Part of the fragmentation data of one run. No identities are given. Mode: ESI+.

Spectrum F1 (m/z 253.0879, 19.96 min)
59.017 16
83.014 6
95.078 5
97.071 5
108.994 9
111.101 7
123.074 9
137.123 8
151.051 14
165.193 15
169.151 5
183.140 13
192.997 32
194.962 37
196.089 13
207.151 13
210.981 38
217.227 12
225.196 4
235.125 100
236.185 11

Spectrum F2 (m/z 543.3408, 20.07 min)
215.139 42
283.352 70
284.352 13
327.880 12
349.427 13
403.459 16
411.324 11
430.413 13
431.412 15
457.459 10
460.942 11
483.342 12
485.393 63
499.311 12
500.215 10
508.487 13
511.531 12
513.253 18
525.658 67
526.422 30
534.873 100
535.565 22

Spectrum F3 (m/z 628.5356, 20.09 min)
460.411 25
583.516 100
628.536 23

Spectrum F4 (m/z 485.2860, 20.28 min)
132.998 100
147.024 17
151.074 6
168.985 17
187.073 7
285.208 5
303.131 7
315.206 5
333.241 19
335.287 8
351.269 41
358.353 5
359.224 6
383.286 6
400.995 4
425.392 9
427.324 6
442.347 4
466.500 6
467.380 27
468.415 15

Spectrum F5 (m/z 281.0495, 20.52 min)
245.226 2
246.229 1
263.237 3
264.240 1
265.019 1
281.051 100

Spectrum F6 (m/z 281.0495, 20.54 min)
97.054 4
123.087 4
165.072 5
221.126 6
235.271 6
245.169 37
246.183 11
262.235 7
263.191 100
264.185 37

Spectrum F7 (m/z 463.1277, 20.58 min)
193.026 8
209.133 13
255.131 31
305.083 7
333.209 13
359.384 6
375.449 9
391.249 7
403.210 30
404.408 12
405.357 17
407.299 12
417.427 10
418.493 7
419.311 23
420.280 19
421.299 7
427.321 13
431.340 8
444.407 39
445.361 100
446.163 37

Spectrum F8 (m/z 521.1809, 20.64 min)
183.980 13
277.180 8
307.212 7
373.259 9
433.238 11
436.117 11
447.413 16
459.512 7
460.660 19
461.482 25
462.737 19
463.469 21
476.712 12
477.393 10
479.509 9
485.037 14
489.355 22
502.578 23
503.392 100
504.361 63
512.382 8
513.276 10

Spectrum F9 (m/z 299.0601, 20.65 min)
91.038 60
95.085 83
109.100 94
121.102 87
123.116 65
135.080 62
195.977 55
211.053 54
215.143 100
236.071 53
243.172 85
282.278 74
286.187 54

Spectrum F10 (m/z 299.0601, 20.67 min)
113.152 4
123.041 4
175.116 5
197.200 5
199.134 8
201.109 7
211.121 11
215.144 10
225.225 5
229.226 6
237.118 5
239.234 27
243.223 9
254.223 5
257.179 9
263.201 13
264.265 6
270.334 17
280.284 13
281.208 100
282.189 12
283.024 62

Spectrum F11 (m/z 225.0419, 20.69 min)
121.124 4
123.105 7
137.142 9
151.178 10
165.184 15
168.073 7
169.054 5
179.168 22
182.189 5
183.143 12
183.966 8
189.164 9
190.133 4
207.110 100
208.204 13
209.019 75

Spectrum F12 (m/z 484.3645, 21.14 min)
104.041 100
105.031 42
105.996 10
184.032 4
399.246 4
424.412 6
465.539 10
466.453 17
467.441 22

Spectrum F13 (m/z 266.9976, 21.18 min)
83.104 10
97.030 9
109.120 9
111.106 7
123.050 17
125.112 7
137.098 8
151.185 10
155.084 7
164.976 12
169.110 14
179.094 7
183.158 7
193.112 6
207.066 8
209.148 7
211.077 14
221.242 8
231.249 16
248.274 19
249.195 100
250.198 6

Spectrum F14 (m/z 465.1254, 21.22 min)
128.953 6
133.086 4
171.138 100
172.141 44

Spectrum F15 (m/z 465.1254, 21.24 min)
132.959 6
171.016 100
172.026 34
177.040 5
221.092 4
255.151 7
271.298 12
283.212 20
309.190 5
315.346 6
333.309 5
389.175 7
391.327 5
405.300 22
406.206 7
407.399 5
419.388 6
421.382 13
429.450 7
446.440 19
447.346 97
448.332 50

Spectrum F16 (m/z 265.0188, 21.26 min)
81.091 5
95.032 5
109.147 7
111.149 5
123.102 8
135.059 6
137.084 10
149.055 13
151.050 8
153.088 6
163.096 12
165.172 9
167.059 5
181.190 4
191.177 7
205.124 5
206.158 22
207.183 8
209.206 5
223.175 6
246.217 16
247.233 100

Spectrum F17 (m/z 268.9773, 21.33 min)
109.102 4
123.045 6
125.117 4
135.096 5
137.056 6
139.104 4
143.088 7
151.136 5
167.124 4
177.197 5
186.967 10
209.134 7
219.254 7
227.243 4
233.187 40
237.251 19
251.173 100
252.243 5

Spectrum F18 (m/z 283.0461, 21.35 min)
95.121 4
135.032 4
149.120 5
151.146 4
163.202 5
177.155 5
191.168 6
247.278 58
248.281 17
265.296 100
266.279 29

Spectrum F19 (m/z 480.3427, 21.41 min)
104.004 24
125.040 5
180.919 16
184.030 9
240.105 27
241.071 5
339.263 30
395.251 4
420.432 5
462.293 100
463.302 35

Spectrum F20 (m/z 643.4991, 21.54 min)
377.252 4
445.315 21
475.313 4
489.377 9
501.377 2
531.375 43
557.440 11
643.500 100

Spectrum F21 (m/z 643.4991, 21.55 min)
378.270 5
445.385 17
489.474 6
501.460 4
531.386 100
557.495 20
643.505 4

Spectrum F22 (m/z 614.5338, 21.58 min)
460.419 11
475.414 56
476.485 5
501.470 11
502.443 100
503.446 18
596.572 5
597.564 9
614.542 27

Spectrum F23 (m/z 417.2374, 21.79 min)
176.903 100
179.031 5
193.085 6
223.138 7
267.228 6
283.196 16
295.116 8
297.267 35
298.249 16
305.134 6
319.353 8
329.211 6
332.946 6
337.319 13
354.318 13
357.185 10
359.073 6
361.162 32
371.370 8
381.333 6
399.336 99
400.321 6

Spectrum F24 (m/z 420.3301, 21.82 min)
171.044 57
266.240 38
403.212 100

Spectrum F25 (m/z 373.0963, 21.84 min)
149.045 5
266.999 13
267.999 9
268.995 59
283.048 11
283.262 23
284.266 5
285.009 17
286.010 11
287.006 66
301.058 4
341.036 5
357.067 100

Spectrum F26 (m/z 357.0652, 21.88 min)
266.999 31
267.999 40
268.996 78
270.975 5
285.009 35
286.010 51
287.007 100
357.067 39

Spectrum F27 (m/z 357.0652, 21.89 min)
267.026 24
268.016 20
269.016 100
271.113 4
285.008 5
286.154 6
287.021 21
339.346 15
341.053 10

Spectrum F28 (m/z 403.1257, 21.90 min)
95.085 5
128.953 5
149.059 12
151.148 4
177.163 4
283.263 100
284.266 21
293.836 4
385.315 5
403.130 11

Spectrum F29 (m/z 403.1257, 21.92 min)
149.009 6
171.083 46
249.064 5
273.186 5
277.188 5
281.217 6
283.237 100
284.286 15
291.177 5
313.315 5
329.245 28
343.337 12
345.352 10
346.285 5
347.286 17
361.295 6
367.335 6
375.208 4
384.320 11
385.281 71
386.269 9
395.094 6

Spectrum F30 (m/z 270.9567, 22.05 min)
95.085 19
128.953 100
147.122 16
149.131 21
168.872 17
197.078 23
229.155 22
252.242 42
260.298 18

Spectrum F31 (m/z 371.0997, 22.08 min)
116.968 6
149.045 6
195.036 38
266.999 81
281.051 12
285.009 100
299.061 6
355.069 91

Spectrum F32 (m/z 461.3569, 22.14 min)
128.955 7
140.130 5
185.791 6
187.067 5
206.012 5
234.195 5
244.773 5
282.183 6
419.253 33
443.345 12
461.364 100

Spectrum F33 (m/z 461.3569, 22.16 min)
293.101 6
309.290 5
311.135 20
349.212 7
351.291 13
373.366 6
374.437 7
377.244 24
389.283 5
401.330 19
402.260 11
403.247 10
404.439 12
405.382 22
418.273 7
419.352 30
427.385 8
443.475 8
444.336 53
445.266 100
446.443 7
453.658 12

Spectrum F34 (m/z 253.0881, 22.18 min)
59.047 14
95.074 11
97.088 5
109.074 6
111.057 5
123.125 6
137.138 8
137.978 7
151.090 13
165.032 5
169.058 6
175.111 4
178.220 7
179.124 6
193.071 33
194.968 29
196.148 11
207.189 5
210.961 48
217.103 7
235.122 100
236.157 11

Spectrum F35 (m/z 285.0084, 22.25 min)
123.070 4
173.156 5
211.110 4
215.181 5
225.114 8
229.155 12
243.136 14
248.290 4
249.311 16
266.213 19
267.191 100
268.162 8
268.914 18

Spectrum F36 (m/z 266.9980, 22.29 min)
81.064 5
83.107 8
95.045 11
97.084 10
109.103 21
111.101 10
123.042 14
137.099 12
141.142 5
151.131 11
165.072 24
169.078 11
183.168 14
193.110 7
207.134 16
209.146 11
211.133 9
224.240 5
225.200 9
231.150 12
248.235 17
249.250 100

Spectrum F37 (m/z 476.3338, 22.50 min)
321.330 14
322.256 5
363.310 44
364.315 18
377.304 4
403.286 43
420.239 10
458.372 15
459.353 100
460.431 12

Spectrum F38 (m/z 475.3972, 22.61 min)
209.124 4
321.279 24
363.297 100
364.290 9
376.395 5
403.414 7
419.263 6
457.445 4
460.443 16

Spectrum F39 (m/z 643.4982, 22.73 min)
378.269 18
445.315 13
460.403 8
475.303 18
489.436 4
490.476 39
501.407 8
516.389 5
531.363 100
556.789 5
557.509 73
570.565 5
587.466 20
613.508 32
625.444 7

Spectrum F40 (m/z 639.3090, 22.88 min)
393.086 4
394.089 8
395.091 7
526.182 14
527.185 32
582.245 22
583.247 100
639.311 15

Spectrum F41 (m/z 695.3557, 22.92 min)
183.923 19
311.294 12
362.887 15
441.202 11
447.437 14
533.567 16
597.534 26
610.184 24
611.055 14
613.336 16
622.723 10
635.432 48
637.502 16
639.472 22
651.021 18
651.966 12
657.914 14
663.522 15
676.431 32
677.507 100
678.444 30
684.147 25

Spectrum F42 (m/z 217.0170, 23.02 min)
111.100 5
114.973 15
129.044 5
135.042 5
155.062 40
157.037 100
158.072 4
161.077 19
173.179 69
175.134 26
175.933 24
189.024 9
198.181 8
199.123 48

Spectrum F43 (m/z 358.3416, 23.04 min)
137.087 4
172.124 15
205.220 6
270.135 6
274.116 5
282.347 18
297.307 7
298.330 28
299.154 7
302.236 19
303.265 16
312.317 9
316.279 12
322.286 7
326.366 10
340.416 100
341.323 51
358.347 84

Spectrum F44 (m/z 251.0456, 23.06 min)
123.063 22
139.126 6
149.052 14
163.184 7
167.090 12
174.969 23
177.171 5
187.076 5
189.189 9
191.035 12
193.090 10
205.154 15
209.092 10
215.161 9
223.176 10
232.162 6
233.086 100
234.297 4

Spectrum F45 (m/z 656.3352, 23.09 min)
301.303 5
570.984 4
597.723 5
598.666 5
611.546 7
638.570 17
639.509 100

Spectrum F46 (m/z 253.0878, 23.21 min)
59.073 19
81.021 5
109.080 7
111.150 6
123.122 11
125.087 6
138.149 10
151.200 12
153.062 5
165.151 7
168.959 8
175.047 5
177.130 6
179.113 14
181.233 6
192.988 34
194.935 54
196.142 19
210.177 7
211.037 57
217.251 15
235.197 100

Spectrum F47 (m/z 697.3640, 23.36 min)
283.301 15
305.362 5
312.355 4
391.125 5
459.285 4
577.578 21
599.579 83
612.098 10
613.439 6
621.553 5
623.527 4
635.599 4
637.258 100
638.305 9
639.466 8
640.349 4
647.503 8
653.004 13
678.676 7
679.450 27
680.466 24

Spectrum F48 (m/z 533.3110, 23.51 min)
195.054 8
312.370 9
389.429 6
401.433 6
413.404 10
444.768 5
445.423 9
447.771 9
451.131 19
459.460 7
473.240 33
474.668 9
475.491 14
481.366 7
488.673 6
489.684 5
491.113 8
514.755 8
515.423 100
516.497 39
524.911 48
525.655 10

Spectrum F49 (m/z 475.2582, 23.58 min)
100.112 4
289.062 11
307.072 19
345.125 49
363.135 75
376.259 8
401.187 61
419.198 100
431.253 4

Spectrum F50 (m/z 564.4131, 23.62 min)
480.405 100
481.393 19
508.414 41
509.405 7
546.471 6
547.367 9

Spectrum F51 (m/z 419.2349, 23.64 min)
116.964 40
192.984 21
219.066 8
221.077 49
297.100 100
363.131 7
401.251 22

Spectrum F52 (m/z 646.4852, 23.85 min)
475.438 16
492.498 10
534.409 100
535.424 5
541.555 13
574.618 4
599.540 28
628.575 4
631.528 26

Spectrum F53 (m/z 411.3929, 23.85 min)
99.091 4
128.953 9
140.143 25
141.146 16
164.920 5
217.018 100
327.077 8
369.125 6
394.363 4

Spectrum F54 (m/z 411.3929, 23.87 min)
98.982 5
216.949 100
217.846 6
225.108 5
267.173 4
299.366 7
337.194 5
351.161 10
352.247 5
353.184 8
355.408 5
369.130 11
375.340 8
393.298 56
394.417 22

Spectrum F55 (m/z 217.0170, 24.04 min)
95.085 1
111.044 8
114.091 3
115.050 1
135.080 1
147.081 1
155.070 26
157.096 2
161.096 2
173.081 15
175.111 2
175.984 2
177.009 2
187.004 1
189.090 1
189.128 2
193.021 1
199.097 2
217.018 100

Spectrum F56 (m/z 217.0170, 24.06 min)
111.128 7
114.051 6
129.031 5
147.119 5
154.957 50
157.020 100
157.933 13
161.050 12
173.100 68
175.051 5
176.014 14
198.997 72

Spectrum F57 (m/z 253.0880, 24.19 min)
95.100 4
109.150 9
123.135 7
137.139 5
138.154 7
151.113 8
165.118 6
169.045 5
183.123 6
193.087 39
195.102 39
196.222 16
197.168 10
207.236 9
211.018 45
217.226 14
235.200 100
236.211 10

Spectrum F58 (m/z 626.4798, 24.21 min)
283.233 33
514.441 4
566.275 5
608.289 12
609.462 100

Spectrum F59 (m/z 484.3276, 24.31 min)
128.953 4
312.317 7
341.304 27
342.308 18
343.311 100

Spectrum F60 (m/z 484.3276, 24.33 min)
341.324 7
342.353 6
343.330 20
464.439 5
466.334 100
467.318 5

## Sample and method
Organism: Homo sapiens
Mass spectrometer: LTQ Orbitrap Velos
Study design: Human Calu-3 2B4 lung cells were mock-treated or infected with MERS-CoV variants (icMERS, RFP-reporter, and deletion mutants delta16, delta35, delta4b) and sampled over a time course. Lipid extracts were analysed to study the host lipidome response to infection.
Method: lipidomics, positive mode
Material: Calu-3 2B4 cells
Treatment: MERS-CoV expressing RFP infection
Time: 0 hours
Title: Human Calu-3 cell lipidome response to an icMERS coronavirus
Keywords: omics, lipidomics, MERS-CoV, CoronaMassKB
